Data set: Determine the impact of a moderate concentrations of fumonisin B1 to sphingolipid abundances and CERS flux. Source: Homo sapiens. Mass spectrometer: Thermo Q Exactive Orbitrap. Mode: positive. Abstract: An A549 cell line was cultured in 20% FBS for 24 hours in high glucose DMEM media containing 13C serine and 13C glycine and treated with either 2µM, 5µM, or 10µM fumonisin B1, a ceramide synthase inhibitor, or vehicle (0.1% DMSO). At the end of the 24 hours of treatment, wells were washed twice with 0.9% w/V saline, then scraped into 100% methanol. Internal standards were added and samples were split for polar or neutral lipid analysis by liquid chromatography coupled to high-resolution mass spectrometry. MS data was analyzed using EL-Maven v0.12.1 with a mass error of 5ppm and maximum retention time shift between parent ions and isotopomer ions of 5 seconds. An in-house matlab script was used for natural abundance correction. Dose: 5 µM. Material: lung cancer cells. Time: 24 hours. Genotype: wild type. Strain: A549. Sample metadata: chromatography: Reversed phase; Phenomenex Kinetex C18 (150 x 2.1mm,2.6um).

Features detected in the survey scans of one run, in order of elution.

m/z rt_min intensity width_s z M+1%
928.774 17.13 2.8e5 18 - -
689.644 17.15 2.6e5 11 - -
960.282 17.15 2.3e5 12 2 94
954.274 17.15 1.6e5 8 2 67
874.780 17.16 1.5e5 15 - -
865.806 17.17 3.8e5 35 - -
872.771 17.22 3.9e5 13 1 85
1052.865 17.22 2.5e5 20 - -
790.838 17.23 1.6e5 11 1 66
1053.869 17.26 2.0e5 23 1 43
796.740 17.28 4.5e5 14 1 53
981.869 17.29 2.4e5 51 - -
1475.071 17.31 1.0e6 17 - -
1502.008 17.31 2.0e5 16 1 98
1481.030 17.32 4.5e5 17 - -
533.530 17.32 2.8e5 8 1 40
1476.074 17.33 9.0e5 16 1 51
550.556 17.34 2.6e5 9 1 34
1459.048 17.35 2.3e5 17 1 49
1480.026 17.36 5.0e5 17 - -
1478.080 17.36 1.6e5 17 - -
555.511 17.36 1.5e5 7 1 40
1003.853 17.37 2.9e5 34 - -
1482.033 17.37 2.4e5 15 1 35
862.823 17.37 1.4e5 21 1 59
928.825 17.38 7.4e5 21 1 24
908.777 17.38 5.6e5 27 - -
923.748 17.38 2.2e5 27 - -
931.774 17.38 5.4e5 23 1 61
1002.850 17.41 4.2e5 32 - -
952.834 17.42 1.7e6 26 - -
914.818 17.42 5.7e5 32 - -
954.840 17.42 3.9e5 25 - -
1458.045 17.42 2.6e5 18 - -
905.828 17.42 2.5e5 26 - -
935.884 17.42 2.4e5 24 1 33
958.792 17.42 1.9e5 26 - -
776.729 17.42 1.6e5 26 1 63
909.780 17.43 2.0e5 21 - -
934.880 17.45 3.4e5 31 - -
